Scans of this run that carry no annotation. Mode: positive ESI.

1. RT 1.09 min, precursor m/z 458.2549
153.0635  7
157.1310  29
185.0916  7
185.1237  20
199.0736  8
203.1011  100
204.1038  8
232.1469  8
274.1345  8
456.2667  8

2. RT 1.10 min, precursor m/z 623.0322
331.9536  12
393.9697  24
413.9747  15
415.9685  15
455.9886  19
475.9940  25
477.9910  34
540.0062  100
558.0176  30
623.0330  89

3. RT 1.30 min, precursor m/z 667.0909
184.0776  4
244.1125  5
415.9760  4
433.1703  4
477.9754  5
539.9998  12
541.0107  10
621.8872  6
622.0265  100
623.0378  17

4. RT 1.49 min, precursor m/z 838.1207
144.0791  27
145.0777  4
217.0948  39
218.0942  7
477.9468  3
621.3672  3
621.8477  4
622.0295  100
623.0227  26
643.9810  3

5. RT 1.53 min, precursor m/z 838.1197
144.0810  37
217.0636  6
217.0944  22
218.0785  4
218.1001  5
393.9756  2
621.9095  4
622.0294  100
623.0265  14
643.9982  3

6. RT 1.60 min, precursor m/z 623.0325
331.9520  15
393.9711  18
413.9749  18
455.9855  20
475.9932  28
477.9890  47
540.0052  94
541.0125  15
558.0176  33
623.0318  100

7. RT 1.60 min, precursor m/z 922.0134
164.1487  3
339.9557  3
364.1016  4
579.0109  3
724.1714  4
789.9850  5
922.0139  100

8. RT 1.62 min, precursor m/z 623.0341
331.9508  16
393.9695  22
413.9813  14
415.9725  14
455.9870  18
475.9945  21
477.9861  36
540.0043  100
558.0159  37
623.0312  88

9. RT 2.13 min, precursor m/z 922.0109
174.9789  4
302.1482  5
432.1606  4
909.8213  4
922.0023  100

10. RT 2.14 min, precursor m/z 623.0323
351.9575  12
393.9690  28
413.9749  14
415.9709  15
455.9867  16
475.9932  22
477.9889  40
540.0068  100
558.0179  33
623.0315  88

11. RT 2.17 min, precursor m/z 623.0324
393.9691  24
413.9739  14
415.9716  13
455.9857  17
475.9928  21
477.9896  31
540.0053  100
541.0126  11
558.0154  36
623.0334  81

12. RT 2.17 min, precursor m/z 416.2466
141.0641  24
152.0290  23
158.0908  15
169.0557  34
183.1109  17
186.0866  100
187.0893  11
201.1237  12
231.1679  23
240.1325  18

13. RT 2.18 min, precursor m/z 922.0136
110.0718  4
182.0706  4
198.9685  3
227.0852  3
282.1825  3
299.0882  4
300.0735  4
663.5284  3
677.9801  3
922.0217  100

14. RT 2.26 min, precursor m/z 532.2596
129.0996  25
143.1156  18
148.0605  17
157.0968  17
171.1106  56
217.0803  15
228.0544  15
245.0758  23
263.0840  100
272.1227  22

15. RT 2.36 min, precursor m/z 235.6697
105.0356  10
110.0561  8
129.1010  33
134.1039  8
183.1536  9
209.1290  14
226.1578  13
229.1545  100
230.1524  13
234.1624  9

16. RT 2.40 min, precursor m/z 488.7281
120.0796  100
175.1185  17
177.1012  34
187.1060  15
191.1158  13
205.0919  14
255.1416  25
276.1339  28
343.2061  42
458.2344  25

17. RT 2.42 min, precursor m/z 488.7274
120.0798  100
121.0824  11
175.1161  13
177.1019  22
191.1136  10
255.1434  32
272.1669  13
276.1281  14
343.2103  33
458.2302  24

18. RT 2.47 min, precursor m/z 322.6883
130.0463  16
158.0924  43
173.0905  22
175.1053  26
183.1142  31
201.1238  100
215.1112  40
229.1171  33
286.1444  19
303.1729  53

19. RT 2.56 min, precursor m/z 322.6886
158.0912  45
175.1207  42
183.1143  26
201.1246  100
202.1222  23
215.1157  55
229.1184  45
232.1441  28
286.1531  41
303.1786  43

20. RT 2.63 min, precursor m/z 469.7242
129.1010  16
155.0807  35
174.0926  27
175.1168  47
202.0854  21
219.1132  100
268.1633  19
283.1092  75
284.1143  13
361.1848  12

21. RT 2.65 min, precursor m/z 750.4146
147.1118  29
244.1646  100
245.1693  21
280.1347  50
280.1669  20
297.1948  20
325.1821  41
341.1723  21
358.1956  20
750.4206  98

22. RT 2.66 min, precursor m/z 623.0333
393.9723  27
413.9761  15
415.9747  18
455.9879  21
475.9908  19
477.9915  34
540.0065  100
541.0090  12
558.0152  29
623.0317  85

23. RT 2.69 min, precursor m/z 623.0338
393.9685  22
413.9769  14
415.9706  11
455.9869  17
475.9895  16
477.9905  40
540.0032  100
541.0073  13
558.0186  34
623.0287  83

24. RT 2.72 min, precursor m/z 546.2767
129.1008  25
144.0625  33
162.0740  48
171.1093  41
187.1076  20
199.0715  25
201.1176  28
245.1063  40
259.0915  29
277.1013  100

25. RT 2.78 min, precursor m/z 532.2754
120.0760  16
127.1258  12
129.1037  9
155.1162  38
156.1167  6
183.0835  8
183.1144  26
184.1138  8
203.1006  100
204.1026  10

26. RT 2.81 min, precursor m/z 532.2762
120.0792  39
143.1136  10
155.1139  36
183.1133  34
201.1251  10
203.1006  100
204.1089  11
215.1425  9
217.1222  9
350.1695  8

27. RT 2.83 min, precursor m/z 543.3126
157.0970  51
167.0802  88
185.0907  71
197.1257  30
224.1028  66
242.1119  35
295.1365  100
313.1474  29
380.2232  36
408.2183  40

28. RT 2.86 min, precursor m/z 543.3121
157.0952  45
167.0800  93
185.0907  89
201.1227  29
224.1029  61
242.1120  46
295.1392  100
313.1512  27
380.2274  32
408.2233  35

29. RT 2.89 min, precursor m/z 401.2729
120.0766  14
143.1161  100
144.1201  10
171.1131  43
172.1140  9
185.1162  7
185.1629  29
213.1551  11
231.1683  36
239.0835  7

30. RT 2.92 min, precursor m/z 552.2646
120.0794  100
121.0808  8
130.0846  6
136.0772  17
180.0988  18
181.0974  7
197.1280  8
233.1611  15
261.1385  19
292.1254  33

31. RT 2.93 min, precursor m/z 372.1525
120.0790  13
154.0468  30
188.0650  22
197.1245  25
215.1383  16
242.1501  27
243.1343  35
255.1146  14
301.1170  100
372.1520  21

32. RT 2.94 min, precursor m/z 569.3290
155.0824  38
167.0792  19
185.0937  22
250.1173  25
252.1334  14
280.1632  18
311.1728  21
321.1561  100
322.1570  20
339.1618  25

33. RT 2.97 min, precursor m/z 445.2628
102.0551  19
148.0586  19
155.1172  16
157.1319  100
185.1278  27
187.1074  21
197.1259  18
229.1198  15
229.1536  72
261.1416  43

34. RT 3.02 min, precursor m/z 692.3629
120.0792  43
165.0999  22
187.1428  82
203.1024  67
209.0916  15
215.1373  100
276.1320  52
313.1496  17
362.2052  28
490.2651  15

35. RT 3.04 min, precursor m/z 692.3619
120.0790  53
165.1017  33
187.1436  99
203.1022  56
215.1377  100
276.1331  49
313.1514  17
362.2050  26
379.2295  12
490.2621  17

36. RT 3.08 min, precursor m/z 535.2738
120.0791  26
129.0991  25
136.0741  70
162.0732  32
183.1503  100
201.1213  18
211.1450  30
233.1267  49
261.1229  42
275.1588  25

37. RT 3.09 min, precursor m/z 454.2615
110.0683  14
136.0767  11
140.0717  11
141.0999  18
170.1288  21
187.0796  15
198.1204  46
226.1195  14
229.1537  100
230.1568  36

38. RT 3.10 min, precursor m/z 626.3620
158.0912  13
175.1175  14
211.1072  10
215.1116  13
286.1492  15
296.1992  7
324.1902  24
623.0316  19
624.0317  9
626.3627  100

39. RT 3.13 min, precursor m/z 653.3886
169.1009  10
199.1800  16
227.1759  9
230.1139  9
235.0993  10
259.1272  67
260.1365  12
356.1790  100
357.1802  18
427.2204  10

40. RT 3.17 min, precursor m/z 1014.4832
129.1024  20
229.1205  13
230.1365  14
294.1452  37
570.2986  16
608.2629  26
721.3041  20
950.4987  39
951.4767  19
1014.4869  100

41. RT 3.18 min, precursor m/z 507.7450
136.0727  17
156.1001  8
183.1097  10
201.1219  100
202.1260  15
217.0832  12
229.1180  13
230.1482  13
294.1453  14
380.1459  12

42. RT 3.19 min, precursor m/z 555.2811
120.0740  6
136.0419  7
136.0738  70
175.1173  6
197.1261  8
211.1454  7
215.1388  7
229.1521  100
230.1628  13
299.1377  11

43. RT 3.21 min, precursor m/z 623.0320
331.9528  14
393.9682  21
413.9732  15
455.9857  21
475.9919  25
477.9888  43
540.0057  100
541.0130  14
558.0175  37
623.0338  88

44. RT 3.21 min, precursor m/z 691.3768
181.0951  39
199.1065  62
215.1370  31
221.1002  41
249.0974  100
294.1785  26
429.1874  42
443.2818  64
447.1974  56
691.3768  53

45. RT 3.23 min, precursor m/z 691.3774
171.1103  29
181.0953  39
199.1070  40
221.1032  50
249.0966  100
294.1820  26
429.1865  37
443.2844  51
447.1977  45
691.3826  44

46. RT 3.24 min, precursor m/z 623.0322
393.9717  22
413.9796  13
415.9727  13
455.9877  19
475.9922  18
477.9882  40
540.0060  90
541.0149  11
558.0153  31
623.0330  100

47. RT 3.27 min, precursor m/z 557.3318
136.0750  36
157.0945  45
167.0805  100
185.0927  67
197.1250  49
224.1017  98
229.1537  45
242.1127  42
295.1375  83
313.1442  50

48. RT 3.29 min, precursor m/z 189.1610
103.0858  73
120.0789  78
142.0702  42
148.1045  58
163.1343  92
164.1416  66
166.1602  72
176.1349  100
177.1470  42
186.1264  40

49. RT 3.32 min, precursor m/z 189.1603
120.0811  74
121.0878  48
142.1637  41
147.1040  38
163.1196  70
164.1148  88
164.1448  54
166.1572  64
176.1426  100
177.1539  45

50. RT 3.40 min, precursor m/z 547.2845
129.1030  32
130.0829  23
136.0753  66
147.1109  27
183.1125  55
201.1230  93
229.1173  100
230.1186  20
230.1519  44
294.1470  49

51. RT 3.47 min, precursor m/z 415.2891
120.0789  16
129.0967  14
132.0995  30
136.0754  15
143.1182  100
171.1138  36
175.1153  11
245.1010  14
245.1875  21
284.1605  10

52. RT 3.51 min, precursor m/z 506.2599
120.0794  100
121.0792  7
129.1005  8
136.0739  9
175.1074  13
180.0988  5
191.1107  12
219.1090  12
261.1257  27
262.1272  6

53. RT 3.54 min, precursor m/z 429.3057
120.0815  13
130.0477  12
132.0981  10
140.1478  12
157.1322  100
158.1382  13
185.1235  29
199.1764  12
220.1668  12
245.1861  17

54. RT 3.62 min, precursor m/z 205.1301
117.0556  23
133.0725  29
144.0859  24
148.1095  27
149.1041  52
150.0829  33
150.1179  95
165.1395  28
179.0451  100
190.1554  72

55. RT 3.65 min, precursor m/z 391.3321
120.0811  7
130.0557  5
136.0765  5
147.1067  5
149.0236  7
274.2106  10
306.2388  100
307.2425  22
320.2544  5
391.3314  14

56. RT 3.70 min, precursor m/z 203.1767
100.0777  31
121.0874  37
143.0663  41
144.0753  34
163.1332  63
174.0884  31
176.1389  100
180.1826  38
187.1596  35
188.1472  44

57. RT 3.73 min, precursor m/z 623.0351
331.9534  14
393.9730  26
413.9775  14
415.9692  18
455.9841  22
475.9929  24
477.9857  41
540.0071  100
558.0165  36
623.0314  91

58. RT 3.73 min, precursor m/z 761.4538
120.0787  22
260.1935  22
261.1186  30
276.1336  16
332.1577  70
389.1820  100
390.1874  27
430.3034  19
502.2677  16
761.4559  71

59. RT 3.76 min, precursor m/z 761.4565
120.0792  45
147.1124  16
260.1964  31
261.1209  49
276.1335  14
332.1607  75
389.1777  100
390.1874  28
502.2689  21
761.4589  67

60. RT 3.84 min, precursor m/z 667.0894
136.0705  7
202.1172  6
211.1436  10
215.1390  6
229.1525  10
245.1120  8
410.1528  6
621.9344  7
622.0246  100
623.0423  12

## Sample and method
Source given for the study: animalia
MS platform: maXis
Preparation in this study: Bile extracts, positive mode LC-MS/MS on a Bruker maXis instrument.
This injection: method: positive mode LC-MS/MS, maXis; material: intestine
Title: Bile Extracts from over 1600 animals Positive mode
